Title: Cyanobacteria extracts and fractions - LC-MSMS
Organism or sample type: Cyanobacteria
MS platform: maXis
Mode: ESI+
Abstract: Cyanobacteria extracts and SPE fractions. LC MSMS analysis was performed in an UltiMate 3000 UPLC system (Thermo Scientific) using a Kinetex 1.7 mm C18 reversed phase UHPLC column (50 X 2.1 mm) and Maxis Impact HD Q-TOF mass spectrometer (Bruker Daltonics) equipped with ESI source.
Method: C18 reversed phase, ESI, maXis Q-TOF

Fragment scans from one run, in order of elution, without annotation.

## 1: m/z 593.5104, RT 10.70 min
593.510	100
590.532	2
591.413	2
342.305	2
591.493	2
591.557	1
105.043	1
590.467	1
315.181	1
142.136	1
262.234	1

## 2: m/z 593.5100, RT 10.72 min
593.510	100
262.237	2
342.307	1
280.248	1
591.559	1
591.490	1
136.038	1
105.042	1
590.535	1
591.369	1
310.296	1

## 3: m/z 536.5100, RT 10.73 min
534.502	100
536.516	78
312.279	14
533.491	13
294.268	9
282.270	4
464.421	4
466.439	3
465.418	3
264.250	3
295.275	2
256.249	2
283.276	2

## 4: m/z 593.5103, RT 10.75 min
593.511	100
262.238	1
591.541	1
590.524	1
591.404	1
105.044	1
310.298	1
147.096	1
591.479	1
342.309	1

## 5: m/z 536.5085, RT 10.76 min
534.500	100
536.515	74
533.487	9
464.419	8
282.267	8
312.278	6
466.438	5
294.264	3
171.097	3
147.095	3
197.113	3
280.251	3
157.080	3
131.064	3
105.044	2
209.116	2
264.261	2

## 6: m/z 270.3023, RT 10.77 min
270.303	100
186.203	43
226.238	20
268.249	6
69.039	5
187.200	4
227.240	4
184.186	4
158.170	3
187.083	3

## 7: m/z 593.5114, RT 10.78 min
593.511	100
591.549	1
590.520	1
591.478	1
105.042	1
342.309	1
591.402	1
262.240	1
591.352	1
168.152	1

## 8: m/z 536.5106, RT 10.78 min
534.500	100
536.516	67
533.490	9
121.076	5
282.268	5
133.076	4
171.097	4
157.081	4
466.435	4
209.118	3
105.043	3
183.097	3
119.059	3
147.096	3
145.078	3
464.420	3
294.263	3
223.133	3
181.080	2
197.118	2
159.097	2
169.080	2
95.057	2
107.060	2

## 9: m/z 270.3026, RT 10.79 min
270.303	100
186.204	29
226.237	12
102.102	4
187.208	4
114.101	3
142.135	2

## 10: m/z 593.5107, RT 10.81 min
593.510	100
342.307	2
590.532	2
591.496	1
105.043	1
591.538	1
591.421	1
149.026	1
343.307	1
591.358	1
239.074	1
107.057	1
123.092	1
356.379	1
295.265	1
552.452	1
221.116	1

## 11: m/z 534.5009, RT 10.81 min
534.501	100
532.485	42
105.043	7
464.415	6
209.115	5
282.270	4
197.115	4
157.081	4
131.064	4
466.436	3
145.078	3
119.060	3
171.097	3
121.077	3
183.093	3
310.263	3
195.099	3
531.382	2
95.058	2
133.078	2
531.468	2
249.153	2
173.112	2
207.100	2
262.157	2
532.398	2
147.097	2
345.248	2
223.130	2
146.086	1
465.422	1
109.074	1
123.092	1
211.133	1
263.165	1
196.104	1

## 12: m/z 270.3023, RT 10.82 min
270.303	100
186.203	40
226.235	25
85.072	6
100.084	5
187.211	5
102.104	4
83.057	4
161.080	3
184.187	3
254.229	3
126.113	3

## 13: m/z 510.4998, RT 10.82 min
510.500	100
508.485	63
507.473	7
256.250	6
440.418	5
283.250	3
438.407	3
441.424	3
442.428	3
284.256	2
508.338	1

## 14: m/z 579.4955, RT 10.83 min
579.497	100
576.510	2
577.556	2
577.381	2
576.553	1
116.027	1
264.255	1
151.124	1
576.406	1
121.074	1
94.038	1
482.380	1
577.484	1

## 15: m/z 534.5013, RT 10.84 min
534.501	100
532.486	48
464.421	5
105.043	4
531.472	4
145.079	4
466.439	4
157.076	3
531.379	2
282.264	2
310.264	2
121.076	2
197.116	2
262.241	2
175.128	2
467.446	2
195.097	1
294.270	1
172.100	1
171.098	1
185.115	1
223.135	1
292.252	1
147.095	1
209.120	1
465.426	1
159.097	1
177.137	1
170.087	1
69.040	1
183.095	1
160.098	1

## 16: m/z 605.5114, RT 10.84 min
605.511	100
602.529	5
603.410	4
603.546	3
561.389	2
603.508	2
236.223	1
551.462	1
123.092	1
147.093	1
137.111	1

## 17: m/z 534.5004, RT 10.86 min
534.500	100
532.485	38
464.421	5
310.261	5
466.437	4
531.478	3
282.265	2
465.418	2
105.044	2
157.079	1
532.403	1
133.082	1
531.375	1
119.061	1
135.091	1
478.432	1
262.241	1
281.261	1
292.259	1
83.055	1
185.115	1
143.063	1
382.341	1
145.080	1
294.268	1
468.469	1
147.094	1
268.247	1

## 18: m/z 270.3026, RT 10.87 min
270.302	100
186.201	25
226.238	23
184.188	7
254.226	3
158.165	3
268.255	3
102.100	3

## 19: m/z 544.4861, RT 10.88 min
544.487	100
542.467	35
105.042	6
542.531	2
106.047	2
339.265	2
541.542	1
440.431	1
470.434	1
70.058	1

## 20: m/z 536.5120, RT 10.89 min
534.501	100
536.516	82
533.488	14
464.420	4
466.431	4
282.269	4
310.263	4
465.423	2

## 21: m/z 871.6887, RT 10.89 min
871.689	100
869.687	2
868.669	2
283.252	2
525.855	1
284.255	1
593.265	1
533.245	1
729.648	1
868.628	1

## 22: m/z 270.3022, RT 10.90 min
270.302	100
186.204	27
226.237	16
204.045	5
102.101	5
227.236	4
187.211	4
187.082	3
254.235	3

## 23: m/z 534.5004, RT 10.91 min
534.502	100
532.485	43
464.421	7
310.263	6
466.438	4
531.479	4
282.266	4
105.043	3
465.423	2
95.058	2
159.094	1
276.258	1
86.031	1
428.421	1
531.358	1
311.271	1
130.066	1
259.129	1
385.358	1
292.253	1
262.235	1
532.352	1
123.093	1
204.069	1

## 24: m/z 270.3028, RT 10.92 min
270.303	100
186.202	51
226.237	26
184.190	4
85.073	4
175.090	4
158.172	4
187.208	4
227.240	3
189.093	3

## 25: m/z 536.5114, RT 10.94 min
534.501	100
536.516	84
533.487	7
464.424	5
282.267	5
466.440	5
310.263	5
264.252	3
105.043	3
292.252	2
467.440	2

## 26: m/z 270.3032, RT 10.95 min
270.302	100
186.203	35
226.236	18
187.204	5
184.186	5
254.232	4
227.245	3
170.167	3
97.073	3
268.253	3

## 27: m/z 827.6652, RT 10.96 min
827.661	100
690.601	6
691.610	3
825.642	2
825.506	1
825.558	1
824.631	1
825.715	1
284.244	1
451.303	1
761.585	1
824.555	1
759.569	1
285.256	1
756.501	1

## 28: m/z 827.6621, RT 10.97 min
827.662	100
690.605	4
825.658	1
283.244	1
824.575	1
825.508	1
284.255	1
760.555	1
693.568	1
761.571	1
825.060	1
688.587	1

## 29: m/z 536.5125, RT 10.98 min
534.501	100
536.517	82
533.489	11
310.265	4
466.433	4
464.423	4
282.271	3
465.423	3

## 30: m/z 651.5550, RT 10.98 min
651.555	100
649.456	3
649.542	3
648.584	2
648.521	2
142.914	1
634.552	1
649.590	1
123.092	1
156.115	1
160.116	1
384.309	1
388.347	1
607.410	1
